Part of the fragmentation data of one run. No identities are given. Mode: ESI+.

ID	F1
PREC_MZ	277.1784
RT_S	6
#Ion m/z	I
98.9754	46
152.0668	9
156.9338	6
157.0172	40
158.0115	36
158.9988	7
159.0399	8
161.0971	13
172.8812	8
189.1113	7
199.0308	5
216.9559	6
217.0470	26
217.0719	10
217.1484	7
221.1179	12
235.1198	10
235.1632	24
241.1116	6
258.9872	6
260.1639	16
277.1763	100
//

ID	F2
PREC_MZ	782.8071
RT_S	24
#Ion m/z	I
112.8955	10
136.9389	12
210.8715	8
234.9160	23
292.8749	49
294.8724	12
308.8479	57
316.9206	18
332.8933	30
390.8530	16
406.8265	11
414.9003	10
488.8280	76
504.8004	35
556.6835	7
586.6998	15
586.8046	100
602.7780	59
610.8477	11
684.6711	16
684.7836	37
684.8416	8
//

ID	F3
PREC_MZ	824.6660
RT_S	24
#Ion m/z	I
136.9396	18
234.9151	27
268.8288	22
292.8739	91
308.8525	24
316.9212	26
332.8943	27
334.8923	22
448.8069	32
464.7885	29
480.9259	17
528.8593	17
530.6426	21
530.8259	47
546.7873	68
570.8292	22
628.8013	82
644.7659	40
726.6319	19
726.6672	21
726.7686	100
726.9360	19
//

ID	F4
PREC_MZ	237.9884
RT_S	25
#Ion m/z	I
120.0865	1
136.9408	5
137.9420	4
138.9360	11
139.9236	6
139.9433	12
156.0365	1
156.0441	1
156.0809	8
164.0309	2
175.0496	1
178.0813	1
179.9988	2
180.0066	2
193.1549	1
195.0050	1
196.9940	3
203.0984	2
219.8936	1
219.9794	2
221.1498	2
237.9868	100
//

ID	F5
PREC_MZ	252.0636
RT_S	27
#Ion m/z	I
57.0729	2
59.0545	2
91.0602	1
101.0591	6
112.8947	2
114.8910	2
119.0482	3
138.1263	1
150.0619	1
151.9469	3
153.9527	3
176.0190	2
179.1062	5
182.1565	1
191.9757	1
196.0639	2
210.1660	2
235.0992	5
235.1198	5
235.1408	2
235.1673	32
252.0654	100
//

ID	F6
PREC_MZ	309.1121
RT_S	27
#Ion m/z	I
112.8955	69
122.0690	2
136.9396	18
136.9672	2
137.0800	3
166.9573	2
180.0464	2
188.0548	3
189.0083	2
204.9058	2
209.0141	2
210.8719	23
226.9863	8
227.0706	4
234.9195	12
248.9211	2
248.9398	3
249.0195	3
267.1697	2
291.1586	7
292.1862	4
309.1156	100
//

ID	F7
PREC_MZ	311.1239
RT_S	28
#Ion m/z	I
112.8964	5
114.8939	15
135.0791	1
136.9406	4
138.9367	1
153.0560	2
181.1231	2
191.1071	2
209.1179	17
212.8382	2
212.8712	5
212.9711	7
213.1425	1
221.1143	1
228.0363	2
234.9160	1
237.1119	15
255.1237	6
293.1677	3
294.1835	1
294.1972	1
311.1249	100
//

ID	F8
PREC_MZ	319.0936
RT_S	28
#Ion m/z	I
94.9306	1
122.9224	1
136.9391	12
138.9381	14
160.9001	1
218.9430	4
220.9007	2
220.9424	9
234.9169	2
236.9138	4
237.0854	1
274.9089	2
319.0970	100
//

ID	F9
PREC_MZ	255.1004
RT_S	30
#Ion m/z	I
57.0709	4
123.1193	4
125.0186	6
135.0746	6
139.0756	4
153.0852	3
153.1162	4
157.0879	7
159.1122	5
179.1053	3
179.1407	3
181.0829	9
195.1360	14
195.1521	4
197.1115	6
199.1005	10
209.0931	6
210.9145	4
237.1111	3
237.1480	18
237.1848	16
255.0996	100
//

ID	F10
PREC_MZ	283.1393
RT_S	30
#Ion m/z	I
91.0585	1
93.0733	2
114.9614	4
119.0487	5
136.9404	1
143.0808	1
171.0209	2
201.0876	1
209.0578	4
213.1262	2
223.0962	1
223.1320	1
223.1652	1
227.0854	2
247.1213	1
265.1050	1
265.1412	2
265.1802	2
265.2065	2
266.1425	1
266.1885	2
283.1372	100
//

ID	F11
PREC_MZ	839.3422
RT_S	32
#Ion m/z	I
425.1348	43
453.1656	100
839.3384	17
//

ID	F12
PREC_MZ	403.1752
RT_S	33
#Ion m/z	I
91.0532	6
105.0345	8
117.0678	7
119.0493	77
129.0541	7
137.0637	4
152.1030	10
152.1128	8
176.8738	4
224.1114	11
249.0937	5
265.1029	21
267.1222	14
283.1178	63
305.0978	12
332.2319	7
350.2216	6
368.2418	7
385.1612	7
385.1803	15
387.1857	10
403.1806	100
//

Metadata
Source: Homo sapiens
Medium: delipidated serum DMEM
Treatment: BSA-oleate
Dose: 200 µM oleate for 24 h
Material: HuH-7_Lok liver cell line cells
Strain: HuH-7_Lok
Genotype: vector control
Project: Metabolomics Workbench ST000679 - GNPS - Functional genomics study on Non Alcoholic fatty liver disease (NAFLD) - part II
Keywords: Metabolomics Workbench, ST000679, MS analysis
